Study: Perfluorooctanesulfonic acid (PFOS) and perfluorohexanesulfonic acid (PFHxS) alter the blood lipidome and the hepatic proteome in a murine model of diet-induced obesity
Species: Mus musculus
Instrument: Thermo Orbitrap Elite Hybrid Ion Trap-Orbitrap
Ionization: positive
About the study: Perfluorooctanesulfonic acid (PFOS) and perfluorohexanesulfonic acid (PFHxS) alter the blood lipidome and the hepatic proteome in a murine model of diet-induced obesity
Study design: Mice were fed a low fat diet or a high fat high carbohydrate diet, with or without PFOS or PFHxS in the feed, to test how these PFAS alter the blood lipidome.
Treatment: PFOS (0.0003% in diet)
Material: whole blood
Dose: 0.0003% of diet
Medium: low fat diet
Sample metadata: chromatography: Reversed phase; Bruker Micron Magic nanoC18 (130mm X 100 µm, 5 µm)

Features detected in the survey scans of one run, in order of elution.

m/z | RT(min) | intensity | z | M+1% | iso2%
551.962 | 28.85 | 1.8e3 | - | - | -
544.323 | 28.85 | 1.7e3 | - | - | -
557.638 | 28.85 | 1.5e3 | 3 | 92 | -
494.223 | 28.85 | 1.3e3 | - | - | -
741.479 | 28.85 | 1.2e3 | - | - | -
578.949 | 28.85 | 1.1e3 | - | - | -
431.225 | 28.90 | 3.6e3 | - | - | -
634.437 | 28.90 | 2.3e3 | 1 | 41 | -
652.395 | 28.90 | 2.0e3 | - | - | -
581.271 | 28.90 | 1.6e3 | 3 | 89 | -
639.394 | 28.90 | 1.4e3 | - | - | -
719.968 | 28.90 | 1.2e3 | - | - | -
477.197 | 28.90 | 1.2e3 | - | - | -
559.131 | 28.93 | 1.2e4 | - | - | -
554.176 | 28.93 | 6.1e3 | - | - | -
561.128 | 28.93 | 2.4e3 | - | - | -
699.930 | 28.93 | 2.4e3 | - | - | -
556.172 | 28.93 | 2.1e3 | - | - | -
1073.308 | 28.93 | 1.5e3 | 1 | 80 | -
1072.307 | 28.93 | 1.1e3 | - | - | -
647.361 | 28.93 | 1.1e3 | - | - | -
373.105 | 28.93 | 1.1e3 | - | - | -
615.585 | 28.93 | 1.1e3 | - | - | -
562.301 | 28.98 | 1.9e3 | - | - | -
696.846 | 28.98 | 1.9e3 | - | - | -
407.204 | 28.98 | 1.3e3 | - | - | -
522.333 | 28.98 | 1.3e3 | - | - | -
561.111 | 28.98 | 1.3e3 | - | - | -
552.988 | 28.98 | 1.2e3 | 3 | 119 | -
567.664 | 28.98 | 1.2e3 | - | - | -
554.640 | 28.98 | 1.1e3 | 3 | 96 | -
718.435 | 28.98 | 1.1e3 | - | - | -
523.114 | 29.01 | 2.5e3 | 1 | 31 | -
487.092 | 29.01 | 2.4e3 | - | - | -
560.871 | 29.01 | 2.2e3 | - | - | -
477.303 | 29.01 | 2.1e3 | - | - | -
540.320 | 29.01 | 1.8e3 | - | - | -
419.316 | 29.01 | 1.4e3 | - | - | -
558.663 | 29.01 | 1.3e3 | - | - | -
432.257 | 29.01 | 1.2e3 | - | - | -
